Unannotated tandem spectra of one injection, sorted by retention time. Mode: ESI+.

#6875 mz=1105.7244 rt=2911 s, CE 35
m/z 1061.8569: 855
m/z 1085.7771: 385
m/z 1087.6235: 1000

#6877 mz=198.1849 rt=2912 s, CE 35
m/z 66.9741: 132
m/z 68.9731: 511
m/z 71.0298: 83
m/z 71.9784: 151
m/z 79.0038: 344
m/z 81.0174: 614
m/z 82.0225: 21
m/z 83.0386: 1000
m/z 83.8743: 26
m/z 85.0749: 61
m/z 86.0288: 189
m/z 90.9858: 67
m/z 92.9079: 390
m/z 95.0502: 389
m/z 95.9889: 86
m/z 96.9962: 958
m/z 100.0471: 276
m/z 107.0790: 601
m/z 110.0941: 51
m/z 111.0552: 267
m/z 114.0749: 334
m/z 121.0080: 625
m/z 124.0985: 37
m/z 125.1243: 220
m/z 126.1519: 62
m/z 128.1285: 233
m/z 135.0631: 101
m/z 139.1382: 100
m/z 152.1532: 49
m/z 153.9329: 25
m/z 156.0341: 104
m/z 156.9824: 761
m/z 163.1881: 131
m/z 170.0161: 31
m/z 180.1355: 370

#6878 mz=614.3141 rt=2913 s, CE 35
m/z 309.9935: 199
m/z 433.4966: 268
m/z 439.7994: 183
m/z 446.9050: 79
m/z 458.3796: 84
m/z 464.9056: 213
m/z 470.4557: 110
m/z 488.4763: 459
m/z 518.0458: 531
m/z 540.8433: 162
m/z 554.7182: 336
m/z 556.3427: 88
m/z 567.4717: 112
m/z 569.9702: 82
m/z 571.0078: 162
m/z 572.9702: 318
m/z 578.6740: 412
m/z 585.0093: 372
m/z 585.6275: 138
m/z 590.3402: 268
m/z 592.3636: 642
m/z 593.6414: 105
m/z 595.7842: 1000
m/z 596.5994: 922
m/z 605.8998: 377
m/z 611.7356: 123

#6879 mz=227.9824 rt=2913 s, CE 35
m/z 186.9831: 1000
m/z 210.1843: 30

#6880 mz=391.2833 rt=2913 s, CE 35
m/z 143.0997: 62
m/z 148.9883: 1000
m/z 150.0090: 639
m/z 155.0885: 101
m/z 166.8940: 144
m/z 168.0426: 176
m/z 179.1476: 32
m/z 189.1574: 47
m/z 207.2437: 36
m/z 214.7985: 23
m/z 241.1847: 26
m/z 250.7823: 29
m/z 261.8228: 24
m/z 276.2001: 112
m/z 279.2249: 139
m/z 280.0265: 161
m/z 286.8145: 23
m/z 287.8090: 43
m/z 306.1615: 94
m/z 311.0345: 105
m/z 320.3758: 24
m/z 328.6577: 100
m/z 330.1346: 55
m/z 332.3537: 76
m/z 337.2330: 132
m/z 346.0966: 81
m/z 348.2543: 64
m/z 349.4028: 60
m/z 351.2854: 236
m/z 356.2977: 43
m/z 363.9940: 39
m/z 372.0898: 51
m/z 374.0745: 327
m/z 374.7989: 153
m/z 377.9419: 36
m/z 383.0905: 197

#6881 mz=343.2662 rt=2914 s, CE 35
m/z 298.2512: 28
m/z 299.0275: 27
m/z 302.0808: 32
m/z 307.2091: 24
m/z 314.3919: 177
m/z 315.3621: 44
m/z 325.1227: 1000

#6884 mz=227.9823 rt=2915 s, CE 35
m/z 186.9421: 1000
m/z 210.1834: 36

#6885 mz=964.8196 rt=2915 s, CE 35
m/z 770.1716: 137
m/z 868.7890: 192
m/z 918.7013: 589
m/z 921.5494: 178
m/z 927.6163: 165
m/z 929.6326: 554
m/z 940.3165: 716
m/z 944.8648: 1000
m/z 945.6414: 235
m/z 946.5486: 635
m/z 947.6624: 918
m/z 958.4560: 643

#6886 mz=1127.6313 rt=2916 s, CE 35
m/z 1022.6085: 1000
m/z 1044.3571: 487
m/z 1087.4285: 457
m/z 1109.6055: 502

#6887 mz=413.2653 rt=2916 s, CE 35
m/z 154.1711: 61
m/z 159.1522: 32
m/z 170.8918: 43
m/z 176.1699: 51
m/z 177.1167: 57
m/z 198.9406: 48
m/z 204.8919: 41
m/z 213.0560: 39
m/z 235.0602: 40
m/z 244.8666: 34
m/z 255.1122: 50
m/z 256.2522: 41
m/z 284.7377: 40
m/z 287.2460: 159
m/z 293.2624: 79
m/z 296.1218: 37
m/z 301.2205: 681
m/z 310.3601: 35
m/z 327.1233: 32
m/z 340.1702: 384
m/z 348.7327: 27
m/z 352.2900: 96
m/z 366.8774: 25
m/z 369.0227: 41
m/z 371.4026: 95
m/z 372.1031: 243
m/z 377.4141: 287
m/z 378.1793: 56
m/z 385.7722: 137
m/z 387.2778: 28
m/z 390.7715: 57
m/z 395.1631: 1000
m/z 395.9994: 67
m/z 397.2329: 52
m/z 401.1298: 23
m/z 403.8470: 292

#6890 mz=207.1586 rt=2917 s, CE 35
m/z 89.0372: 244
m/z 101.0308: 21
m/z 118.9426: 21
m/z 123.0783: 47
m/z 133.0077: 648
m/z 145.1056: 295
m/z 149.0211: 29
m/z 151.0932: 1000
m/z 160.9742: 25
m/z 165.0266: 29
m/z 166.0321: 79
m/z 179.0166: 28
m/z 188.9986: 112

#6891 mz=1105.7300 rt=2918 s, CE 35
m/z 907.5066: 1000
m/z 974.1699: 327
m/z 1026.9094: 965
m/z 1054.9736: 331
m/z 1068.0750: 513
m/z 1088.1349: 975

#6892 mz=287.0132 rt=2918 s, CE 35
m/z 158.0316: 22
m/z 160.9469: 23
m/z 162.1758: 29
m/z 173.2235: 25
m/z 175.0251: 73
m/z 176.8914: 27
m/z 184.2378: 31
m/z 191.0817: 27
m/z 197.0062: 20
m/z 198.1829: 44
m/z 215.1695: 30
m/z 223.0265: 29
m/z 224.8096: 47
m/z 226.2220: 21
m/z 227.2234: 35
m/z 229.1031: 38
m/z 230.2443: 46
m/z 237.1061: 40
m/z 241.2459: 94
m/z 244.1258: 116
m/z 245.9080: 1000
m/z 251.2417: 27
m/z 255.0341: 81
m/z 256.8735: 21
m/z 266.0618: 29
m/z 268.1617: 215
m/z 269.1420: 526
m/z 271.1556: 61

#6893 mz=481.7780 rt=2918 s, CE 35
m/z 238.9510: 83
m/z 251.1353: 194
m/z 257.0561: 57
m/z 271.1860: 194
m/z 287.0854: 478
m/z 335.4078: 46
m/z 341.9864: 182
m/z 385.0785: 205
m/z 390.4786: 174
m/z 394.0659: 60
m/z 419.4182: 70
m/z 421.0918: 63
m/z 422.2972: 75
m/z 422.9457: 224
m/z 425.2095: 75
m/z 434.7386: 67
m/z 436.1180: 296
m/z 436.7838: 51
m/z 438.2283: 67
m/z 440.3802: 407
m/z 441.0973: 23
m/z 449.7856: 83
m/z 454.9421: 49
m/z 456.3713: 61
m/z 457.3521: 72
m/z 461.5374: 97
m/z 463.1449: 1000
m/z 464.2587: 734
m/z 464.9898: 100
m/z 479.9407: 66

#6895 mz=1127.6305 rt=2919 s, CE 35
m/z 1085.8381: 1000
m/z 1109.5481: 434

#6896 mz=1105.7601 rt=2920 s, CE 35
m/z 410.3587: 367
m/z 832.6516: 325
m/z 867.1515: 532
m/z 993.9264: 428
m/z 1035.6295: 487
m/z 1049.6584: 1000
m/z 1068.7427: 636
m/z 1086.6433: 688

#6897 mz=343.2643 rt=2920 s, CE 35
m/z 166.1720: 20
m/z 238.1354: 24
m/z 249.0006: 24
m/z 297.1624: 40
m/z 299.0609: 28
m/z 302.0443: 77
m/z 307.0874: 37
m/z 325.2937: 1000
m/z 326.2112: 21

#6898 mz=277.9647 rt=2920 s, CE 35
m/z 96.9150: 32
m/z 107.1480: 47
m/z 123.0804: 23
m/z 137.0957: 29
m/z 149.1464: 26
m/z 165.2003: 78
m/z 175.0363: 27
m/z 179.8889: 31
m/z 193.2006: 47
m/z 193.9365: 27
m/z 206.0677: 48
m/z 207.1226: 22
m/z 219.1375: 29
m/z 221.2808: 80
m/z 231.1913: 173
m/z 232.1577: 42
m/z 235.1968: 729
m/z 236.8735: 1000
m/z 249.9459: 80
m/z 259.1857: 200
m/z 260.2476: 335

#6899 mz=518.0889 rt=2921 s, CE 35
m/z 237.2605: 108
m/z 280.9496: 122
m/z 287.7201: 62
m/z 307.2172: 281
m/z 367.3216: 72
m/z 383.2245: 229
m/z 410.9918: 84
m/z 420.9973: 155
m/z 431.1964: 64
m/z 437.2989: 56
m/z 443.6713: 87
m/z 459.2621: 83
m/z 465.1967: 79
m/z 473.2857: 64
m/z 477.7051: 121
m/z 482.4499: 239
m/z 487.4609: 100
m/z 495.1008: 126
m/z 499.8884: 1000
m/z 501.1966: 285
m/z 502.0375: 52

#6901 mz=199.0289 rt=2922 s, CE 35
m/z 66.9878: 45
m/z 69.0640: 118
m/z 70.9935: 23
m/z 72.0355: 37
m/z 79.0225: 49
m/z 81.0270: 100
m/z 82.0275: 36
m/z 83.0146: 202
m/z 83.9503: 24
m/z 85.0603: 22
m/z 86.0669: 67
m/z 93.0382: 123
m/z 95.0298: 97
m/z 96.9476: 237
m/z 99.9722: 75
m/z 107.0455: 154
m/z 109.1091: 33
m/z 111.0985: 94
m/z 114.0509: 63
m/z 121.0087: 120
m/z 124.0217: 26
m/z 124.9688: 36
m/z 128.0255: 65
m/z 134.9901: 41
m/z 138.9427: 27
m/z 142.0810: 23
m/z 156.1780: 29
m/z 157.9897: 1000
m/z 163.0690: 38
m/z 181.1264: 65

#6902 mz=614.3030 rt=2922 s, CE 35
m/z 197.2190: 39
m/z 347.8220: 59
m/z 387.3857: 88
m/z 501.0991: 49
m/z 517.9333: 403
m/z 520.8107: 57
m/z 527.8561: 69
m/z 531.9052: 160
m/z 542.0703: 157
m/z 550.0680: 130
m/z 550.9329: 165
m/z 568.0692: 144
m/z 568.7549: 54
m/z 571.0367: 37
m/z 573.3769: 90
m/z 575.9734: 169
m/z 578.9760: 82
m/z 591.1873: 205
m/z 595.9247: 1000
m/z 596.7385: 73
m/z 599.6739: 142
m/z 600.4935: 80
m/z 611.9111: 47

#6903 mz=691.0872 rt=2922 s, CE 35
m/z 426.0234: 120
m/z 507.4923: 131
m/z 552.2416: 77
m/z 610.9645: 119
m/z 617.9344: 306
m/z 623.2863: 124
m/z 644.2291: 182
m/z 645.0580: 727
m/z 654.8757: 95
m/z 662.4356: 60
m/z 663.1604: 157
m/z 664.1666: 371
m/z 666.6051: 170
m/z 671.4012: 161
m/z 672.8698: 1000
m/z 673.7454: 282
m/z 675.3392: 466

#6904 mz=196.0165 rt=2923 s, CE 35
m/z 81.0440: 40
m/z 110.0305: 20
m/z 133.0051: 27
m/z 134.0280: 30
m/z 138.1346: 1000
m/z 139.0711: 174
m/z 150.9217: 41
m/z 151.9709: 87
m/z 154.9347: 844
m/z 161.1842: 40
m/z 163.1683: 30
m/z 168.0158: 26
m/z 177.0530: 74
m/z 178.1368: 100

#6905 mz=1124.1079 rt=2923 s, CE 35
m/z 880.3271: 127
m/z 891.2179: 341
m/z 992.2764: 812
m/z 1041.6238: 365
m/z 1067.6371: 184
m/z 1106.0750: 1000

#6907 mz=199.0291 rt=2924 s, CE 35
m/z 67.0076: 41
m/z 68.9825: 98
m/z 70.9786: 29
m/z 72.0488: 37
m/z 78.9153: 61
m/z 81.0107: 112
m/z 83.0316: 244
m/z 84.0739: 21
m/z 86.0643: 67
m/z 92.9836: 91
m/z 94.9791: 99
m/z 96.0163: 38
m/z 97.0655: 216
m/z 99.9894: 79
m/z 106.9566: 121
m/z 109.1357: 34
m/z 110.9867: 129
m/z 114.1421: 53
m/z 121.0712: 106
m/z 123.1336: 26
m/z 124.0765: 27
m/z 125.1238: 48
m/z 128.1595: 58
m/z 135.1094: 21
m/z 142.0382: 26
m/z 156.0973: 36
m/z 157.8831: 1000
m/z 163.1520: 47
m/z 180.1544: 31
m/z 181.1155: 37

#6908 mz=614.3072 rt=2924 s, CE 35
m/z 269.9469: 218
m/z 349.2769: 89
m/z 409.9829: 286
m/z 418.1080: 86
m/z 478.0943: 138
m/z 482.0782: 109
m/z 498.2810: 198
m/z 518.9921: 248
m/z 526.3074: 141
m/z 527.6490: 256
m/z 552.2127: 90
m/z 560.1914: 167
m/z 568.0457: 298
m/z 568.9839: 71
m/z 569.6770: 276
m/z 572.9050: 1000
m/z 576.1487: 86
m/z 577.7937: 57
m/z 578.4401: 67
m/z 592.8443: 536
m/z 594.3071: 83
m/z 596.0677: 698
m/z 596.8008: 482
m/z 597.5098: 152
m/z 598.8319: 103
m/z 599.6411: 127

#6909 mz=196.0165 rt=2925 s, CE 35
m/z 88.9790: 24
m/z 104.9728: 32
m/z 107.0881: 28
m/z 138.0134: 1000
m/z 139.0938: 180
m/z 152.0546: 87
m/z 154.0861: 31
m/z 155.0003: 616
m/z 167.1378: 29
m/z 167.8716: 21
m/z 177.0328: 58
m/z 178.0699: 91
m/z 180.0599: 33

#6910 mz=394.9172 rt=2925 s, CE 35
m/z 119.0934: 48
m/z 130.0479: 37
m/z 164.9508: 44
m/z 187.1320: 69
m/z 192.7865: 56
m/z 197.2418: 88
m/z 198.2398: 43
m/z 230.9417: 156
m/z 238.0990: 41
m/z 249.1230: 49
m/z 255.0113: 54
m/z 259.2609: 43
m/z 264.9318: 50
m/z 271.2907: 49
m/z 283.2215: 43
m/z 293.2040: 187
m/z 313.3767: 126
m/z 315.1915: 69
m/z 333.4110: 55
m/z 334.0824: 96
m/z 335.0634: 119
m/z 336.1342: 55
m/z 337.1584: 96
m/z 339.1246: 137
m/z 341.1636: 46
m/z 348.2841: 48
m/z 349.1163: 34
m/z 350.2813: 168
m/z 351.1589: 287
m/z 351.9737: 159
m/z 352.9975: 84
m/z 354.2596: 86
m/z 359.1959: 53
m/z 376.3438: 562
m/z 377.1158: 1000
m/z 383.1523: 102

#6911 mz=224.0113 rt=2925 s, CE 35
m/z 152.0468: 30
m/z 153.1079: 51
m/z 165.0704: 20
m/z 182.8987: 1000
m/z 196.0279: 28
m/z 200.8935: 66
m/z 205.0505: 34
m/z 207.1193: 203
m/z 208.1380: 88

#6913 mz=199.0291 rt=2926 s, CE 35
m/z 66.9852: 46
m/z 68.9411: 94
m/z 71.0846: 23
m/z 72.0779: 49
m/z 79.0631: 66
m/z 81.0321: 125
m/z 82.0674: 22
m/z 83.0849: 265
m/z 83.9786: 22
m/z 84.9256: 25
m/z 85.9591: 34
m/z 93.0054: 111
m/z 95.0741: 132
m/z 96.0112: 30
m/z 96.9887: 205
m/z 100.0674: 91
m/z 106.9745: 131
m/z 109.1172: 31
m/z 111.0233: 80
m/z 113.9912: 94
m/z 120.9709: 145
m/z 125.0449: 50
m/z 128.1112: 62
m/z 135.1532: 36
m/z 156.1811: 28
m/z 157.9644: 1000
m/z 163.0510: 32
m/z 180.2290: 41
m/z 181.0497: 41

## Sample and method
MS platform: LTQ-FT (Thermo Fisher Scientific)
Sample: blank injection
Title: LC-MS analysis of parsley
Accession: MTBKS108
